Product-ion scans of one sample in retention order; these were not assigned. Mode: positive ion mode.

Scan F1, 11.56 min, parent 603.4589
123.0520 6
152.1513 6
227.2014 9
283.2642 9
291.1582 12
297.2724 6
301.1856 5
317.1702 19
318.2162 6
319.1862 100
320.1888 30
321.2054 7
347.2132 6
365.1319 23
379.3199 5
601.4733 31
601.5291 11
603.4545 20

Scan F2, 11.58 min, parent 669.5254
120.0908 3
319.1920 5
323.2556 4
325.1942 3
327.1871 4
365.1334 9
385.2400 5
387.2547 8
389.2354 4
405.3435 3
416.2554 4
599.4556 5
666.4391 5
666.5590 7
667.4911 4
667.5465 5
667.5682 6
669.5262 100

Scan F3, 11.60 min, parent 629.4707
283.2621 100
284.2646 11
317.1703 42
323.2592 5
331.2051 7
345.2034 8
389.2512 14
409.2631 6
438.2847 13
447.2904 15
467.3096 7
505.3311 14
563.3751 13
564.3805 9
621.4132 13
622.4196 6
626.5012 39
627.5144 10

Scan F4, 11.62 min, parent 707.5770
227.2005 10
267.1573 1
309.2710 12
310.2808 9
311.2921 6
311.3345 2
312.2969 2
323.1361 2
363.2490 2
365.1329 36
366.1356 12
367.1438 2
427.2725 2
507.6697 2
704.5019 3
704.6307 2
705.5444 2
707.5785 100

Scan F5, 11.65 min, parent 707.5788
105.0705 2
151.1096 2
227.1994 13
228.2083 3
261.1112 3
297.2739 2
309.2750 9
310.2795 6
311.2945 14
312.3006 3
365.1333 31
366.1375 6
397.3753 2
427.2968 2
643.4816 2
705.5341 2
705.5796 3
707.5790 100

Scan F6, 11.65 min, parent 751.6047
165.1297 4
175.1303 6
227.2054 4
228.1483 4
267.1580 4
301.1919 4
309.2800 14
310.2787 21
311.2928 14
413.2659 4
471.2948 4
495.3354 4
747.5601 3
747.6191 5
748.5502 4
749.5389 7
749.6048 10
751.6006 100

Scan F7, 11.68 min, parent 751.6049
117.0890 3
227.1994 4
228.2097 3
268.2687 3
295.2587 4
309.2795 15
310.2865 12
311.3036 5
341.1803 3
351.2176 4
455.3465 3
469.2894 4
471.2993 8
699.9766 3
747.5889 3
748.5598 6
749.5735 12
751.6068 100

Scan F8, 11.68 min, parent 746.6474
117.0903 5
175.1342 6
199.1438 9
252.2671 4
309.2780 100
310.2837 16
311.2929 9
397.3765 5
438.7820 5
447.2920 5
467.3027 5
577.4824 5
622.4161 7
676.5816 10
677.5890 9
743.5882 7
744.5585 5
744.8351 31

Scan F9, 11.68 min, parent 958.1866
117.0933 43
157.1223 27
175.1357 71
176.1294 33
186.1202 36
215.1522 38
226.9518 46
233.1754 35
328.7543 42
448.3184 27
561.3498 28
563.3834 28
673.4829 27
677.4409 37
795.5334 29
955.7056 96
956.2107 27
958.1855 100

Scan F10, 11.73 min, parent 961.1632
115.0760 21
117.0897 23
159.1383 21
175.1304 19
206.1392 17
215.1428 26
235.1586 18
244.1642 21
503.3249 16
795.5319 14
796.5579 19
853.5813 15
854.5788 17
957.7064 22
958.1938 30
958.6889 62
959.1783 49
961.1632 100

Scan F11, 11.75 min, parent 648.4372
117.0897 8
175.1322 13
215.1425 10
337.1035 100
338.1061 16
363.2570 6
389.2518 11
438.2812 16
445.2699 8
447.2932 14
496.3291 7
505.3325 18
506.3411 9
563.3712 16
621.4154 14
645.4502 11
646.4539 10
648.4423 40

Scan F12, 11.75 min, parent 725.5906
108.0847 9
151.1123 9
189.1276 11
199.1494 9
227.1969 13
228.1643 8
261.1836 8
283.2596 16
284.2639 13
398.4486 9
411.3561 13
439.2775 8
469.2890 14
469.3280 11
722.5790 9
723.5006 12
723.5674 50
725.5891 100

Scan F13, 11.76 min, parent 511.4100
113.0869 4
125.0619 3
226.2542 3
227.1395 100
228.1418 9
229.1535 4
238.2504 4
240.2355 3
240.2630 9
245.1451 4
268.3122 4
287.1770 3
350.2332 3
366.1327 4
378.2290 3
422.4599 9
473.2855 3
511.4091 28

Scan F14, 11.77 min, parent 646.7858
117.0925 46
157.1216 49
175.1298 49
233.1763 100
244.1642 25
267.1778 31
331.2101 33
337.1024 39
389.2511 54
409.7711 25
445.2788 28
447.2938 52
448.2926 28
467.3040 36
503.3200 25
505.3304 61
563.3715 35
621.4176 55

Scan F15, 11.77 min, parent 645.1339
108.0851 32
117.0900 80
175.1332 72
233.1745 100
291.2178 35
331.2232 24
380.2421 27
389.2478 56
407.2970 26
445.2762 28
447.2891 80
505.3347 50
563.3719 52
603.4010 22
621.4142 58
622.4207 28
642.5000 27
643.4880 23

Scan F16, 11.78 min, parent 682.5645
183.0988 5
209.1193 7
243.1006 4
267.1653 4
283.2566 4
337.1035 25
338.1043 10
345.2285 4
361.2332 19
365.1349 57
366.1356 6
367.1320 5
399.2221 4
401.2285 34
402.2396 8
679.5446 15
680.5468 9
682.5652 100

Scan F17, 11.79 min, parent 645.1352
115.0734 52
117.0900 90
157.1197 54
175.1303 90
186.1235 33
233.1731 100
291.2149 35
313.1980 31
389.2494 57
390.2528 31
409.2566 28
445.2734 32
447.2895 73
505.3360 93
561.3647 28
563.3748 76
564.3832 30
621.4165 43

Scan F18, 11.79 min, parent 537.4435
104.0074 4
109.0662 3
123.0799 3
165.1606 4
227.1410 15
228.1524 3
228.1992 4
230.2255 2
230.9787 3
250.2284 3
262.2586 3
263.2470 3
282.2772 4
283.2993 3
307.0861 3
535.4224 5
535.4716 4
537.4435 100

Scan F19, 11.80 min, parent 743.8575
115.0750 34
117.0921 59
157.1216 41
175.1316 100
233.1723 59
244.1634 28
273.1938 24
291.2155 30
309.2775 48
337.1016 78
447.2917 51
505.3360 38
563.3780 37
621.4204 25
676.5820 24
679.4540 50
737.5070 36
741.5600 42

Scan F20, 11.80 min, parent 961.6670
117.0892 16
175.1337 21
186.1232 21
215.1474 19
233.1768 23
273.1837 15
447.2895 16
505.3369 22
563.3747 16
621.4138 21
679.4490 13
737.5013 23
958.1824 41
958.6899 100
959.1874 38
959.6783 28
960.1475 13
961.6734 61

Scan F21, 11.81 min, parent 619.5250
133.1027 3
183.1006 4
209.1112 9
227.1992 74
228.2035 5
233.1712 4
239.0986 4
273.1826 4
303.1942 4
305.1736 5
311.2897 6
311.3145 4
319.1870 3
380.2395 4
487.8328 5
617.4770 6
617.5167 7
619.5235 100

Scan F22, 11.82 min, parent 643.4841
115.0762 23
117.0900 49
175.1343 80
186.1243 21
233.1748 88
255.1532 20
389.2507 56
438.2873 26
445.2715 28
447.2933 100
487.3237 19
505.3354 77
525.3383 21
563.3792 29
621.4147 77
640.5316 24
641.4677 25
641.5417 35

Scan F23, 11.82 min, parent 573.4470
141.1264 7
179.1448 4
203.0698 5
212.9850 6
220.0291 5
226.9511 4
227.1991 100
228.2025 4
233.1121 48
234.1157 5
261.1476 9
283.2598 6
291.1900 37
292.1956 8
309.2923 8
365.1314 4
571.4355 4
573.4429 31

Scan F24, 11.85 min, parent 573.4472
95.0778 4
133.0886 3
171.1149 3
227.1987 100
228.2038 3
233.1121 9
235.1293 3
261.1468 8
262.1552 3
263.1684 4
268.3009 4
287.1581 10
291.1913 17
292.1950 5
337.1031 6
365.1270 5
571.4230 7
573.4523 20

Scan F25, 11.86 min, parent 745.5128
99.0802 33
175.1340 77
186.1235 34
233.1725 67
309.2745 100
337.1042 37
447.2945 39
467.8095 43
496.3359 37
496.8282 35
505.3299 52
554.3711 34
563.3692 34
676.5824 88
679.4584 44
737.5032 41
743.5477 56
745.5170 75

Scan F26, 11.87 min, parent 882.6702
106.0802 10
158.9486 10
175.1224 9
245.1777 10
279.1889 9
283.2610 9
307.2654 9
332.2285 10
337.1004 13
502.8775 9
567.4313 11
849.5722 9
864.1745 10
879.6832 33
879.7458 11
880.5586 10
880.6613 24
882.6614 100

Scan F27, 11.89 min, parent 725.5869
145.1016 11
183.1054 7
227.1988 11
283.2614 22
284.2644 9
301.1875 6
385.2404 18
387.2646 7
397.3865 7
411.3608 9
439.2874 8
440.3318 6
441.3098 7
535.3952 6
722.5448 8
722.6069 6
723.5838 33
725.5854 100

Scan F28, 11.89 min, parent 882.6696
175.1339 15
207.1377 13
233.1732 8
309.2765 12
311.3082 9
324.1402 9
337.1011 14
501.3934 12
511.4596 9
539.4136 12
569.4589 12
631.4109 9
748.6436 13
878.6528 9
879.6696 35
880.6770 18
880.7429 14
882.6611 100

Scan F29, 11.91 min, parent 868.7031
96.0899 10
165.0972 9
182.2052 10
195.1283 11
219.2154 9
255.2312 100
256.2308 25
257.2425 14
283.2557 11
393.2210 9
407.2569 9
582.4141 22
583.4429 11
710.6776 9
864.6752 11
865.6912 45
866.6672 65
868.6988 48

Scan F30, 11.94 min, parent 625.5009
99.0463 8
110.0629 8
125.1247 8
143.0829 8
145.0994 10
159.1103 8
227.2151 10
283.1630 13
341.2070 14
342.2123 8
355.0673 8
389.2487 9
471.3766 14
472.3832 8
505.3347 11
623.5073 17
623.5933 9
625.4929 100

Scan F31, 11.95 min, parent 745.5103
117.0904 51
175.1333 28
233.1723 57
309.2777 48
337.1039 42
371.2372 30
389.2496 36
438.2882 33
447.2939 72
505.3367 42
563.3735 26
621.4159 37
676.5869 30
737.5020 40
738.4938 26
743.5289 27
743.5764 36
745.5049 100

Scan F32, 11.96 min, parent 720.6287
117.0919 7
133.0869 9
175.1178 7
233.1743 9
283.2640 100
284.2610 12
312.2905 7
321.1902 6
325.2723 11
337.1108 7
496.3228 7
497.3661 7
679.4488 8
685.5894 6
717.4900 7
717.5480 9
718.6619 9
720.6282 15

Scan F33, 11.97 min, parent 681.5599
145.1009 5
151.1119 5
159.1178 7
227.2020 7
237.1458 4
283.2575 21
284.2679 10
337.1036 72
338.1064 17
365.1367 100
366.1385 30
371.2601 4
387.2480 7
395.2591 8
397.2759 9
664.6405 4
679.5483 37
681.5598 79

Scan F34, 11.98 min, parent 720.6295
135.1172 8
151.0586 7
175.1323 11
201.1672 13
283.1797 11
283.2629 100
284.1993 7
284.2654 17
307.2627 10
309.2732 9
325.2713 16
337.1066 10
407.2516 7
411.3536 11
437.2982 7
455.2823 7
717.5061 11
718.8092 7

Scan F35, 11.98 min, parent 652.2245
238.2314 3
337.1021 100
337.1733 3
338.1064 19
339.1043 3
367.2238 2
369.2398 2
371.2523 5
371.2861 2
395.2838 3
648.1046 5
648.4279 8
648.7737 21
649.1063 21
649.4363 6
649.4717 3
649.5219 4
649.5680 3

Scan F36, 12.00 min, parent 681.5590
117.0963 3
193.1228 3
227.1961 6
262.2488 3
267.1555 4
283.2597 27
284.2708 3
337.1020 44
338.1097 9
365.1340 100
366.1357 24
367.1406 4
397.2682 10
399.2150 4
583.4787 3
665.6282 4
679.5435 18
681.5603 69

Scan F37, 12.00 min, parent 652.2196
337.1035 100
338.1059 19
339.1107 7
635.5722 2
648.4387 7
648.7733 14
649.1114 12
649.4513 6

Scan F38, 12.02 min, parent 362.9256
90.9755 7
92.0554 6
105.0335 100
106.0397 8
149.0068 7
158.9682 7
162.0515 6
163.0735 79
164.0802 17
226.9542 8
239.0309 10
243.1154 7
249.0043 8
269.0878 10
279.1433 6
360.2356 9
361.2343 6

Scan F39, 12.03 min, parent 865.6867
141.0555 9
255.2285 100
256.2314 16
295.2200 9
297.2445 10
297.2773 13
343.2332 9
453.3308 10
793.5926 27
794.6042 12
795.5855 10
861.6748 12
862.6821 14
863.6240 17
863.6726 17
863.7199 17
864.0834 9
865.6888 51

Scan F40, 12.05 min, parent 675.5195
121.1003 5
123.0888 5
183.1389 7
195.1014 5
199.1391 5
283.2636 100
284.2620 14
307.2652 12
309.2740 5
325.2740 8
337.1064 23
359.2163 5
365.1345 81
393.2700 5
563.3990 11
673.5367 7
673.5618 7
675.5128 44

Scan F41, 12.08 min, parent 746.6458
117.0899 32
233.1732 19
309.2745 64
313.1930 16
380.2496 22
389.2522 22
409.2646 17
438.2835 30
447.2983 18
496.3250 19
496.8280 22
505.3298 21
563.3741 16
621.4123 20
679.4695 17
737.4938 19
743.5770 20
744.8451 100

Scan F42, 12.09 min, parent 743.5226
99.0801 29
117.0901 53
157.1192 47
175.1317 100
186.1259 36
233.1726 58
273.1865 30
302.2044 33
389.2470 51
438.2896 28
447.2896 56
496.8258 28
505.3330 36
563.3763 39
621.4151 46
679.4572 35
737.5039 37
741.5822 63

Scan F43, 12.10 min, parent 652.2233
87.0460 3
147.1141 2
185.1326 2
203.1064 2
240.0318 2
261.2149 3
337.1031 100
337.2019 2
338.1072 21
371.2494 6
395.2861 3
648.4357 9
648.7783 10
649.1041 10
649.4453 3
649.5848 3
650.0981 3

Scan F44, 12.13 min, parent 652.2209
108.0864 3
179.1077 3
283.2687 3
311.1971 4
315.1570 3
337.1021 100
338.1053 20
339.1063 6
341.2018 3
343.2152 6
371.2541 5
409.2637 3
590.4122 4
648.4512 3
648.7711 12
649.1099 10
649.4485 4
650.5311 4

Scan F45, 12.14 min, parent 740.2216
117.0917 70
157.1209 44
159.1377 28
175.1322 68
186.1221 40
233.1733 100
244.1662 39
255.2362 36
291.2106 28
389.2593 29
447.2910 70
505.3358 72
563.3778 32
621.4057 30
679.4534 34
737.4943 34
737.6160 51
738.5766 40

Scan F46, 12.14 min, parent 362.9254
90.9760 13
100.0779 10
105.0341 20
106.0350 17
158.9660 9
163.0737 100
164.0790 22
226.9575 12
243.0971 52
305.2154 6

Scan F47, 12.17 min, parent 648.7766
157.1010 4
175.1327 6
186.1204 5
233.1729 6
255.2290 4
283.2648 6
337.1027 100
338.1094 10
351.2189 4
389.2500 6
390.2519 4
439.2921 4
447.2923 7
467.3057 5
505.3293 7
563.3679 6
621.4226 5
648.7741 18

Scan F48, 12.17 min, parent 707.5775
99.0825 8
151.1055 8
153.0858 12
155.1039 7
190.0238 9
193.1203 8
288.2581 8
309.2771 17
310.2870 14
311.2982 14
312.2950 8
365.1333 95
366.1375 16
398.2684 8
648.4276 9
705.5374 8
705.6046 15
707.5768 100

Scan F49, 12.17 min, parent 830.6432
137.1347 27
149.1331 21
201.1256 21
203.0624 19
256.2434 37
257.2109 22
291.2622 20
307.2570 35
365.1338 32
519.3290 21
547.4024 20
550.4213 21
763.5837 29
827.6008 31
827.6539 38
828.6339 33
828.6875 21
830.6487 100

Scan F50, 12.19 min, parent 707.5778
151.1175 7
176.1514 6
222.9056 6
309.2807 18
311.3028 15
312.2968 14
357.0624 7
365.1335 100
366.1406 22
367.2205 7
379.2630 7
381.3426 6
397.2766 6
704.5359 9
704.6176 7
705.5229 8
705.5655 6
707.5781 55

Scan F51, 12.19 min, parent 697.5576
97.1066 9
109.0922 9
216.9223 13
255.2273 9
256.2358 13
262.2504 9
283.2700 13
299.2584 9
385.2349 11
387.2438 18
413.2675 19
439.3078 10
631.4622 13
632.4672 13
694.5833 9
695.5234 20
695.5784 60
697.5588 100

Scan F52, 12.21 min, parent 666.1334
117.0911 6
157.1205 6
175.1289 14
197.1173 6
233.1771 7
273.1840 6
291.2156 7
387.2386 5
389.2463 9
438.2864 7
447.2892 10
467.3067 5
505.3340 7
511.4046 5
563.3702 9
621.4127 8
663.5541 100
664.5555 52

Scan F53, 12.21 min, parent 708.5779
109.0605 7
117.0897 11
151.1126 7
201.1333 6
203.0715 6
215.1833 6
229.1389 6
231.1642 6
309.2746 7
312.3025 8
365.1332 100
366.1367 21
397.2760 11
569.3964 6
594.5516 6
661.1044 6
680.4991 5
708.5856 30

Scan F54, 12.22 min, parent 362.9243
90.9775 8
104.9925 8
105.0343 55
106.0396 10
148.0102 9
163.0738 100
164.0820 15
165.0788 22
166.0845 11
179.0865 10
187.0474 7
191.1452 11
226.9482 7
243.0925 14
334.1722 7
360.2197 6
361.2326 11

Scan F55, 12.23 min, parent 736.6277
101.0917 6
175.1331 8
184.0713 5
255.2306 100
256.2331 28
283.2618 15
284.2653 8
297.2732 14
387.2462 6
453.3033 10
505.3379 5
506.3413 5
602.5082 13
603.5172 7
733.6087 7
734.5665 5
734.6307 9
736.6210 12

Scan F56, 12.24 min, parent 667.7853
115.0766 13
117.0888 27
157.1192 19
175.1291 13
233.1746 21
281.1378 17
365.1330 18
389.2500 33
409.2661 20
409.7570 12
447.2914 31
505.3298 16
563.3753 13
602.5061 16
621.4075 22
664.5623 100
665.5577 81
667.7853 77

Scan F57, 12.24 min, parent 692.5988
101.0570 8
133.1032 12
151.1108 7
216.1485 7
228.1943 7
255.2325 100
283.2584 33
284.1730 6
297.2813 20
311.2421 7
381.2753 7
404.2676 10
667.4547 7
667.7856 7
689.4960 9
689.5413 13
689.5961 7
692.6009 14

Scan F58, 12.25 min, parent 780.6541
117.0875 3
133.0834 5
135.1204 3
226.9491 2
255.2305 100
256.2326 21
257.2368 4
283.2652 4
297.2765 5
313.1960 3
409.2742 3
466.3040 3
743.5837 2
777.5862 4
777.6300 3
778.6272 5
778.6693 6
780.6539 15

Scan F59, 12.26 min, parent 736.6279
133.0835 5
159.1188 5
159.1379 5
175.1331 6
183.2120 6
184.0720 20
226.9518 6
233.1762 6
255.2291 100
256.2338 18
283.2615 24
297.2748 12
337.2081 5
337.2308 6
448.2982 6
453.2972 9
505.3262 6
602.5057 7

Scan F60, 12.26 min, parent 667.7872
117.0899 36
157.1216 29
175.1321 34
263.1333 21
281.1442 25
366.1381 23
387.2340 21
389.2543 22
409.2692 21
438.2911 24
438.7856 21
447.2860 45
563.3708 24
602.5131 23
621.4222 24
664.5552 100
665.5610 98
667.7827 83

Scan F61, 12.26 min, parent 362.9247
89.0570 16
90.9685 13
105.0339 67
106.0396 22
163.0722 100
164.0768 62
165.0760 14
171.0984 10
194.0866 10
239.1355 11
264.1629 14
361.1511 10
361.1830 13
361.2315 34

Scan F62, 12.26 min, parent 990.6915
117.0904 43
206.1412 18
215.1640 29
233.1760 16
273.1798 19
332.2462 15
360.2390 25
389.2599 29
447.2902 31
737.5001 19
796.5424 17
986.6866 15
987.2043 49
987.6964 78
988.2179 60
988.6927 40
989.1741 29
990.6888 100

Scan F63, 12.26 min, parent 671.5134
119.0890 9
181.1218 12
203.1051 9
263.1234 9
264.1435 11
281.1355 16
365.2827 9
387.2489 100
389.2587 9
389.2844 9
602.5184 18
603.4515 9
667.7858 27
668.1260 31
668.4526 42
668.7672 11
669.5154 12
671.5165 56

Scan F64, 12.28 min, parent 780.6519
133.0825 6
143.1055 3
147.9837 3
175.1579 3
177.1203 3
233.1613 4
255.2297 100
256.2336 10
283.2564 9
297.2740 4
299.2567 5
369.2417 3
387.3061 4
495.3279 3
777.5709 3
777.6488 3
778.5518 4
780.6568 11

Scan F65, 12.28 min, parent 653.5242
99.0443 2
155.1032 2
179.1469 2
283.2676 2
309.2808 3
311.1932 3
337.1023 100
338.1048 19
339.1076 9
343.1854 3
344.2424 2
369.2393 10
371.2504 3
651.5477 8
653.5212 20

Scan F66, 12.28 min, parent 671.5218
177.1066 10
263.1274 32
281.1366 39
305.1743 12
309.2744 12
385.2369 11
387.2479 100
388.2521 20
573.4225 14
602.4985 20
603.5289 20
648.4383 13
667.7933 43
668.1195 44
668.4568 40
668.5071 15
669.5077 23
671.5227 100

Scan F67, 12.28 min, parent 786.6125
155.1091 15
184.0737 15
255.2308 24
256.2391 13
307.2552 16
317.2110 12
389.2397 12
433.3251 13
445.2300 12
473.3023 15
719.5865 13
720.6046 17
721.6104 30
782.8047 12
783.6006 44
784.1849 14
784.6144 29
786.6091 100

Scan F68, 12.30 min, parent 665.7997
99.0785 5
115.0742 8
117.0911 13
157.1216 8
175.1321 12
186.1216 5
233.1738 12
365.1323 7
380.2441 5
389.2484 13
409.2668 7
447.2973 13
467.3040 6
505.3333 10
506.3343 5
563.3737 14
621.4089 8
663.5505 100

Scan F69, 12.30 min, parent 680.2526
191.0284 2
243.0992 3
283.2623 11
284.2651 7
337.1032 37
338.1039 5
339.0996 4
365.1354 100
366.1393 15
367.1432 2
371.2528 2
397.2713 3
398.2903 2
665.6268 2
677.5726 3
678.5449 2

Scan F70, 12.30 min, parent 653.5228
255.2320 2
311.1938 6
337.1037 100
338.1087 23
339.1108 5
343.2240 2
369.2397 11
370.2437 4
467.8158 2
475.2849 3
651.5293 6
653.5302 26

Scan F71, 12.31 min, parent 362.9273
89.0581 16
95.0761 13
105.0340 87
106.0380 11
158.9647 19
163.0752 100
164.0832 41
164.1145 9
243.0959 31
268.3054 8
293.1289 12
325.1920 11
348.2077 9
360.3628 7

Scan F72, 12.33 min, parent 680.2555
99.0792 3
133.1010 4
163.0809 3
177.1071 3
180.9895 3
207.1411 5
217.1556 3
283.2625 25
337.1037 43
338.1054 15
338.2604 3
365.1366 100
366.1375 15
397.2624 3
496.8321 3
617.5153 3
664.6367 3
678.5547 4

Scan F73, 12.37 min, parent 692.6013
111.1117 4
133.0886 5
226.9520 6
255.2302 100
256.2367 23
283.2639 20
284.2644 7
297.2753 15
299.1610 4
379.2507 5
397.3981 5
404.2347 8
421.3463 6
423.3544 4
622.5405 6
667.4532 7
667.7798 8
690.5433 11

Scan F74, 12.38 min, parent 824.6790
211.0409 6
222.1326 6
226.9544 6
255.2315 100
256.2354 21
284.2605 6
438.2938 9
489.3945 6
497.3303 5
525.8609 9
539.3454 5
659.5248 5
662.6132 6
822.2413 12
822.5599 24
822.6653 13
822.9241 6
824.6724 21

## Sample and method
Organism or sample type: Homo sapiens
MS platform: maXis
Study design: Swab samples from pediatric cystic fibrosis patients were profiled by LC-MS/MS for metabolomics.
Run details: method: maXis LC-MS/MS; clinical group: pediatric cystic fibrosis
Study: Pediatric CF samples
MassIVE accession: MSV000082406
